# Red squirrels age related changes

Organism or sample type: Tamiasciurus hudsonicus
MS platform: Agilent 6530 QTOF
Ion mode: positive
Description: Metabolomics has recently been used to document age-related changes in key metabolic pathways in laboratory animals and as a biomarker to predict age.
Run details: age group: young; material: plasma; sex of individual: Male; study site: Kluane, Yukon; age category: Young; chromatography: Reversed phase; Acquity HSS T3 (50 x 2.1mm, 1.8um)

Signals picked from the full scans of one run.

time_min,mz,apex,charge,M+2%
24.84,805.572,4.7e3,-,-
24.84,403.773,4.1e3,2,-
24.84,815.567,2.2e3,-,-
24.85,795.059,4.1e3,-,-
24.85,823.598,3.2e3,-,-
24.85,794.040,2.1e3,-,-
24.85,792.056,7.1e3,1,-
24.85,801.051,4.1e3,2,-
24.85,840.585,2.4e3,-,-
24.86,818.601,1.1e4,-,-
24.86,750.543,9.5e3,1,-
24.86,766.571,9.2e3,-,-
24.90,762.958,5.4e3,-,-
24.91,777.628,2.6e3,-,-
24.91,780.887,2.2e3,-,-
24.92,788.546,1.1e4,2,-
24.92,771.568,5.9e3,2,-
24.92,781.058,5.6e3,1,-
24.92,787.561,3.8e3,-,-
24.92,391.776,3.0e3,2,-
24.92,776.562,2.6e3,-,-
24.93,339.183,1.0e4,1,44
24.93,591.263,6.6e3,1,13
24.93,421.267,6.0e3,1,14
24.93,407.756,5.0e3,2,-
24.93,718.538,4.8e3,1,20
24.93,702.543,4.6e3,1,-
24.93,788.045,2.9e3,-,-
24.94,758.578,7.3e3,1,-
24.94,790.557,4.4e3,-,-
24.94,901.512,2.4e3,1,-
24.94,860.605,2.3e3,-,-
24.94,864.515,2.1e3,-,-
24.95,726.544,6.7e3,1,-
24.95,802.569,4.4e3,1,-
24.95,844.547,3.8e3,1,-
24.95,822.586,3.4e3,-,-
24.95,850.560,2.6e3,-,-
24.95,797.067,2.6e3,1,-
24.95,808.073,2.2e3,-,-
24.95,411.775,2.1e3,-,-
24.95,99.969,8.5e3,-,-
24.95,141.959,8.0e3,-,-
24.95,733.618,7.1e3,1,19
24.95,140.995,6.9e3,-,-
24.95,820.071,5.2e3,-,-
24.95,127.957,5.0e3,-,-
24.95,173.961,4.2e3,-,-
24.95,159.982,2.9e3,-,-
24.95,850.550,2.9e3,2,-
24.96,145.954,9.8e3,1,-
24.96,817.062,9.6e3,1,-
24.96,819.579,6.5e3,-,-
24.96,738.543,5.1e3,1,-
24.96,826.052,4.1e3,2,-
24.96,182.971,3.9e3,-,-
24.96,828.560,2.4e3,-,-
24.96,755.596,2.2e3,-,-
24.97,416.779,7.6e3,1,-
24.97,426.765,2.6e3,2,-
24.98,862.556,4.4e3,2,-
24.98,425.767,4.1e3,-,-
24.98,385.168,4.0e3,1,42
24.98,444.764,3.3e3,2,-
24.98,169.984,3.2e3,-,-
24.98,101.965,3.2e3,-,-
24.98,116.986,3.1e3,-,-
24.98,843.555,2.7e3,2,-
24.98,936.527,2.7e3,1,58
24.98,458.278,2.4e3,2,-
24.99,506.361,1.0e4,1,9
24.99,853.570,8.9e3,2,-
24.99,748.589,5.7e3,1,-
24.99,445.764,5.6e3,2,-
24.99,834.077,4.9e3,-,-
24.99,842.565,3.3e3,2,-
24.99,142.990,3.0e3,-,-
24.99,918.551,2.8e3,1,24
24.99,936.519,2.4e3,1,65
25.00,186.981,8.2e3,1,16
25.00,756.588,7.1e3,-,-
25.00,619.293,5.3e3,1,13
25.00,757.603,4.3e3,-,-
25.00,752.559,5.7e3,1,-
25.00,815.549,4.9e3,-,-
25.00,844.570,3.4e3,-,-
25.00,732.590,3.2e3,-,-
25.00,809.069,3.1e3,-,-
25.00,774.577,2.7e3,1,-
25.00,392.287,2.6e3,2,-
25.00,415.758,2.5e3,2,-
25.00,831.563,2.1e3,2,-
25.00,838.058,2.1e3,-,-
25.01,820.582,9.3e3,1,-
25.01,767.600,6.8e3,-,-
25.01,860.606,3.4e3,-,-
25.01,404.780,3.4e3,2,-
25.01,769.596,3.2e3,-,-
25.01,841.568,3.0e3,2,-
25.01,167.011,2.6e3,-,-
25.02,504.345,8.7e3,1,-
25.02,822.596,8.0e3,1,-
25.02,805.574,5.8e3,2,-
25.02,810.066,3.1e3,-,-
25.02,617.280,3.0e3,1,-
25.02,750.549,2.7e3,-,-
25.03,818.071,7.9e3,1,-
25.03,827.059,4.0e3,2,-
25.03,821.073,3.5e3,-,-
25.03,434.272,2.7e3,-,-
25.03,815.067,2.4e3,-,-
25.03,434.769,2.3e3,-,-
25.03,807.060,2.2e3,-,-
25.04,839.065,3.4e3,2,-
25.04,433.764,3.4e3,-,-
25.04,361.170,2.9e3,1,41
25.05,829.571,6.1e3,2,-
25.20,785.055,2.6e3,-,-
25.20,766.540,8.0e3,1,-
25.20,814.567,7.5e3,2,-
25.20,814.061,2.9e3,-,-
25.21,726.544,1.2e4,1,-
25.21,420.765,4.6e3,2,-
25.21,752.558,2.7e3,-,-
25.21,825.595,2.5e3,-,-
25.22,421.765,6.7e3,2,-
25.22,818.074,5.2e3,-,-
25.22,785.581,3.3e3,-,-
25.22,769.567,2.8e3,-,-
25.22,391.756,2.2e3,-,-
25.23,506.361,1.4e4,1,8
25.23,782.592,1.2e4,1,-
25.23,424.777,6.6e3,2,-
25.23,830.581,4.9e3,2,-
25.23,816.570,3.0e3,2,-
25.23,826.569,2.8e3,2,-
25.24,720.590,1.2e4,1,13
25.24,437.784,5.8e3,2,-
25.24,434.275,4.3e3,-,-
25.24,831.077,4.2e3,-,-
25.24,742.570,3.4e3,1,-
25.25,766.554,5.3e3,1,-
25.25,840.616,3.8e3,-,-
25.25,834.077,3.8e3,-,-
25.25,840.064,3.7e3,-,-
25.25,422.764,3.4e3,2,-
25.25,870.558,3.4e3,1,-
25.25,888.535,3.1e3,1,-
25.25,772.620,3.0e3,-,-
25.25,862.623,2.8e3,1,-
25.25,337.168,7.2e3,1,-
25.25,795.595,3.9e3,-,-
25.25,740.558,3.1e3,1,-
25.25,829.583,2.2e3,2,-
25.26,827.571,4.5e3,2,-
25.26,797.052,2.5e3,-,-
25.27,799.577,6.3e3,2,-
25.27,339.174,4.7e3,-,-
25.27,848.607,2.9e3,1,-
25.28,821.078,3.4e3,-,-
25.29,780.581,7.8e3,1,-
25.29,819.079,5.8e3,-,-
25.29,802.584,4.3e3,2,-
25.29,807.578,3.9e3,-,-
25.29,810.068,2.9e3,-,-
25.29,407.775,2.7e3,-,-
25.30,406.777,1.2e4,2,-
25.30,822.084,5.7e3,1,-
25.30,492.345,4.1e3,1,-
25.30,532.377,3.8e3,-,-
25.30,429.371,3.4e3,1,-
25.30,702.543,2.5e3,-,-
25.30,856.575,2.2e3,-,-
25.30,398.777,2.2e3,2,-
25.31,716.558,4.1e3,1,-
25.31,816.078,3.4e3,1,-
25.32,821.596,8.5e3,-,-
25.32,182.970,6.0e3,-,-
25.32,804.581,3.2e3,-,-
25.32,645.309,3.1e3,1,-
25.32,810.054,2.6e3,-,-
25.33,804.570,3.7e3,-,-
25.33,876.559,3.1e3,1,-
25.33,414.768,2.4e3,-,-
25.34,404.779,5.1e3,2,-
25.34,909.542,3.4e3,1,-
25.34,176.952,3.0e3,-,-
25.34,820.075,2.5e3,-,-
25.34,927.530,2.5e3,1,50
25.34,122.977,2.4e3,-,-
25.34,856.566,2.3e3,1,-
25.34,414.279,2.2e3,-,-
25.35,840.587,9.7e3,1,53
25.35,605.307,3.5e3,1,-
25.35,866.546,3.1e3,1,69
25.35,133.930,2.7e3,-,-
25.35,627.534,2.5e3,1,-
25.35,428.781,2.4e3,1,-
25.35,885.558,2.3e3,-,-
25.35,159.000,2.2e3,-,-
25.35,886.553,2.1e3,-,-
25.35,801.065,2.6e3,-,-
25.36,169.984,5.8e3,-,-
25.36,383.758,5.3e3,2,-
25.36,407.761,4.8e3,-,-
25.36,603.301,2.8e3,1,-
25.37,846.597,1.3e4,1,-
25.37,827.586,3.3e3,-,-
25.37,431.786,2.8e3,2,-
25.37,732.580,2.2e3,1,-
25.37,887.554,2.2e3,-,-
25.37,290.926,2.1e3,-,-
25.38,848.611,9.2e3,1,-
25.38,392.778,7.2e3,2,-
25.39,393.278,3.5e3,-,-
25.39,401.767,3.2e3,2,-
25.40,799.081,2.9e3,-,-
25.40,902.576,2.3e3,-,-
25.40,834.083,2.2e3,-,-
25.40,808.089,3.7e3,-,-
25.40,408.281,2.4e3,2,-
25.40,861.575,2.2e3,-,-
25.41,399.295,9.4e3,2,-
25.41,434.772,7.0e3,2,-
25.41,805.097,5.7e3,2,-
25.41,762.636,3.6e3,-,-
25.41,842.075,3.2e3,-,-
25.41,914.544,2.9e3,-,-
25.41,427.784,2.4e3,-,-
25.42,831.586,1.1e4,2,-
25.42,363.183,5.7e3,-,-
25.42,840.076,2.2e3,-,-
25.43,433.772,3.8e3,-,-
25.43,833.087,3.5e3,-,-
25.43,428.792,2.9e3,2,-
25.43,854.564,2.4e3,-,-
25.44,841.579,4.4e3,-,-
25.44,447.282,3.7e3,2,-
25.44,824.093,2.2e3,-,-
25.44,855.579,2.2e3,2,-
25.45,843.598,6.6e3,1,20
25.45,826.086,3.0e3,1,-
25.45,397.384,2.7e3,1,-
25.45,365.180,2.5e3,-,-
25.45,861.600,2.4e3,-,-
25.45,822.597,1.1e4,-,-
25.45,437.784,9.0e3,2,-
25.45,843.584,6.1e3,2,-
25.45,802.618,5.3e3,1,-
25.45,847.094,3.3e3,1,-
25.45,852.575,3.1e3,2,-
25.45,416.779,2.4e3,-,-
25.45,704.558,2.1e3,1,-
25.46,816.594,1.3e4,1,-
25.46,435.771,3.4e3,-,-
25.46,447.780,2.9e3,2,-
25.47,419.784,2.2e3,-,-
25.48,841.077,4.5e3,-,-
25.48,896.565,2.9e3,1,31
25.48,840.065,2.1e3,-,-
25.49,953.542,2.5e3,1,-
25.49,126.087,2.2e3,-,-
25.50,827.609,2.5e3,-,-
25.50,811.072,2.4e3,-,-
25.51,395.756,6.3e3,2,-
25.51,639.495,5.5e3,1,-
25.52,827.613,2.8e3,-,-
25.52,810.079,2.5e3,-,-
25.52,816.073,2.2e3,-,-
25.53,685.436,1.0e4,1,15
25.53,663.454,7.4e3,1,16
25.53,736.544,3.5e3,1,-
25.53,432.286,2.7e3,-,-
25.54,842.601,9.4e3,-,-
25.54,400.777,7.0e3,2,-
25.54,806.580,4.0e3,2,-
25.55,792.584,1.0e4,1,-
25.55,781.599,5.1e3,-,-
25.55,409.765,2.3e3,2,-
25.55,404.780,2.2e3,-,-
25.56,885.571,2.5e3,-,-
25.56,790.060,2.2e3,1,35
25.56,429.786,2.2e3,-,-
25.57,758.584,5.2e3,-,-
25.57,408.765,4.3e3,2,-
25.57,139.982,2.5e3,-,-
25.57,830.581,2.3e3,-,-
25.58,789.597,3.9e3,-,-
25.59,633.311,5.1e3,1,21
25.59,126.986,3.8e3,-,-
25.59,783.574,3.4e3,-,-
25.59,828.584,2.8e3,2,-
25.59,258.605,2.2e3,-,-
25.60,383.756,9.0e3,2,-
25.60,520.376,3.3e3,1,-
25.60,98.962,2.9e3,-,-
25.60,144.968,2.5e3,-,-
25.60,941.544,2.3e3,1,50
25.60,804.582,2.3e3,-,-
25.60,337.168,2.1e3,-,-
25.60,419.786,1.2e4,2,-
25.60,862.625,5.8e3,1,-
25.60,182.971,5.7e3,-,-
25.60,155.003,3.0e3,-,-
25.60,603.305,2.1e3,1,-
25.61,174.958,6.2e3,-,-
25.61,884.597,3.2e3,-,-
25.61,405.787,3.0e3,2,-
25.61,885.580,2.8e3,-,-
25.61,902.559,2.6e3,1,-
25.62,127.957,8.6e3,-,-
25.62,844.613,4.0e3,1,-
25.63,173.961,7.4e3,-,-
25.63,138.972,3.6e3,-,-
25.63,892.551,3.6e3,1,54
25.63,176.953,3.3e3,-,-
25.63,909.546,3.2e3,-,-
25.63,828.590,3.2e3,-,-
25.63,205.988,3.0e3,-,-
25.63,144.066,2.1e3,-,-
25.63,135.926,2.1e3,-,-
25.64,116.986,6.1e3,-,-
25.64,142.990,5.3e3,-,-
25.64,861.612,4.2e3,-,-
25.64,147.953,3.0e3,-,-
25.64,886.571,2.7e3,1,-
25.64,188.979,2.5e3,-,-
25.64,824.083,2.3e3,-,-
25.65,605.315,8.1e3,1,13
25.65,639.495,7.0e3,1,-
25.65,159.982,5.2e3,-,-
25.65,826.606,4.1e3,-,-
25.65,880.559,3.6e3,1,47
25.65,133.931,3.0e3,-,-
25.65,129.978,2.5e3,-,-
25.65,827.091,2.3e3,2,-
25.65,876.559,2.1e3,1,-
25.65,426.776,7.7e3,2,-
25.65,427.774,4.0e3,2,-
25.65,910.547,2.2e3,-,-
25.66,868.560,2.6e3,1,77
25.66,820.075,2.5e3,-,-
25.67,396.764,6.5e3,2,-
25.67,815.090,4.2e3,1,-
25.68,821.083,2.6e3,-,-
25.68,873.573,2.2e3,1,41
25.69,791.067,4.9e3,-,-
25.69,820.084,2.6e3,-,-
25.71,422.275,2.7e3,2,-
25.71,816.078,2.4e3,-,-
25.72,816.577,7.9e3,2,-
25.73,799.599,8.8e3,2,-
25.73,339.183,8.2e3,1,-
25.73,801.091,2.7e3,-,-
25.74,809.087,6.3e3,-,-
25.74,810.078,2.9e3,-,-
25.75,421.772,4.4e3,-,-
25.76,435.284,4.7e3,2,-
25.76,341.180,3.5e3,1,16
25.76,415.777,3.3e3,2,-
25.76,841.601,2.1e3,-,-
25.77,405.789,9.0e3,2,-
25.77,768.552,5.4e3,1,-
25.77,787.059,2.4e3,-,-
25.78,779.066,5.5e3,1,-
25.79,805.673,3.1e3,-,-
25.79,803.098,3.0e3,-,-
25.80,384.765,8.3e3,2,-
25.80,890.544,3.0e3,-,-
25.80,787.614,6.3e3,-,-
25.80,872.571,3.5e3,-,-
25.80,784.592,3.4e3,-,-
25.80,819.103,2.8e3,-,-
25.80,188.980,2.2e3,-,-
25.81,811.094,9.8e3,-,-
25.81,930.543,2.6e3,-,-
25.82,434.297,2.9e3,-,-
25.83,822.628,8.9e3,-,-
25.83,425.312,8.0e3,2,-
25.83,823.619,4.5e3,-,-
25.83,906.586,2.5e3,1,-
25.83,828.610,2.4e3,-,-
25.83,864.621,2.3e3,-,-
25.84,786.607,1.2e4,-,-
25.84,761.648,6.0e3,1,-
25.84,929.544,3.5e3,-,-
25.84,822.106,2.3e3,-,-
25.84,766.570,2.2e3,1,-
25.85,845.612,2.5e3,-,-
25.85,891.564,2.3e3,-,-
25.85,892.551,2.3e3,-,-
25.85,868.560,7.1e3,1,56
25.85,844.617,4.1e3,1,47
25.85,783.616,4.0e3,-,-
25.85,803.589,2.9e3,-,-
25.86,780.584,8.2e3,1,-
25.86,878.580,3.7e3,1,-
25.86,784.607,3.7e3,-,-
25.86,665.512,3.5e3,1,-
25.86,863.615,2.8e3,1,-
